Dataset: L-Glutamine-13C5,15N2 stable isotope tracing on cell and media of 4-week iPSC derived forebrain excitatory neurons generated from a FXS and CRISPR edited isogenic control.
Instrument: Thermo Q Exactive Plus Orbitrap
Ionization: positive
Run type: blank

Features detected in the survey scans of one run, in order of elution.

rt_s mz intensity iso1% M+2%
334 719.299 4.7e5 - -
336 312.195 6.8e5 - -
340 239.056 8.8e5 - -
343 294.100 6.2e5 - -
344 976.385 4.8e5 44 -
344 151.058 3.7e5 - -
346 102.055 8.0e5 - -
346 87.027 4.7e5 - -
346 192.069 4.0e5 - -
346 117.102 3.0e5 - -
346 128.107 2.1e5 - -
346 394.171 2.0e5 - -
346 70.034 1.8e5 - -
347 234.134 8.6e5 - -
347 297.159 8.6e5 - -
347 159.092 6.0e5 - -
347 279.060 5.8e5 - -
347 92.037 5.0e5 - -
347 144.081 4.6e5 - -
347 132.081 4.1e5 - -
347 164.092 3.8e5 - -
347 155.118 3.6e5 - -
347 451.197 2.6e5 - -
347 185.092 2.2e5 - -
348 138.049 5.8e5 - -
348 753.253 2.7e5 - -
348 151.058 2.4e5 - -
348 517.157 2.2e5 - -
348 409.212 2.1e5 - -
348 491.227 1.8e5 - -
350 139.123 8.5e5 - -
350 118.065 4.0e5 - -
350 190.107 4.0e5 - -
350 284.113 2.8e5 - -
350 342.169 2.8e5 - -
350 461.218 1.6e5 - -
351 74.061 8.3e5 - -
351 327.206 5.3e5 - -
351 131.162 2.6e5 - -
351 710.274 2.5e5 - -
351 334.093 1.9e5 - -
351 142.123 1.7e5 - -
351 501.247 1.5e5 - -
351 129.066 1.1e5 - -
351 162.113 8.7e4 - -
353 280.155 4.7e5 - -
353 196.097 3.7e5 - -
353 330.060 3.3e5 - -
353 182.165 1.9e5 - -
353 112.076 1.6e5 - -
353 781.248 1.3e5 - -
353 213.160 9.5e4 - -
353 400.244 8.5e4 - -
354 759.267 4.2e5 27 -
354 627.230 4.0e5 31 -
354 521.169 3.4e5 - -
354 720.295 2.9e5 - -
354 153.066 1.0e5 - -
354 186.124 9.9e4 - -
354 225.123 6.9e4 - -
354 354.169 6.8e4 - -
356 226.107 6.4e5 - -
356 280.123 6.2e5 - -
356 276.144 5.7e5 - -
356 200.128 5.3e5 16 -
356 482.196 2.9e5 - -
356 306.135 2.6e5 - -
356 152.071 2.5e5 - -
356 428.275 2.0e5 - -
356 280.109 1.3e5 - -
356 303.117 9.9e4 - -
356 83.086 9.4e4 - -
356 118.123 8.4e4 - -
356 376.060 8.2e4 - -
356 149.060 7.2e4 - -
356 417.377 6.1e4 - -
357 384.112 4.5e5 - -
357 126.055 4.3e5 - -
357 87.100 2.9e5 - -
357 134.118 2.8e5 - -
357 472.176 2.7e5 - -
357 182.118 2.0e5 - -
357 135.092 1.6e5 - -
357 109.102 1.3e5 - -
357 237.087 1.2e5 - -
357 360.180 9.1e4 - -
357 122.097 8.7e4 - -
357 210.113 8.6e4 - -
357 124.041 8.4e4 - -
357 708.511 7.2e4 - -
357 163.112 6.5e4 - -
357 175.144 5.8e4 - -
359 389.132 8.3e5 22 -
359 70.066 2.9e5 - -
359 208.118 1.7e5 - -
359 405.106 9.8e4 - -
359 388.342 9.5e4 - -
359 268.177 8.7e4 - -
359 186.113 8.0e4 - -
359 240.097 6.7e4 - -
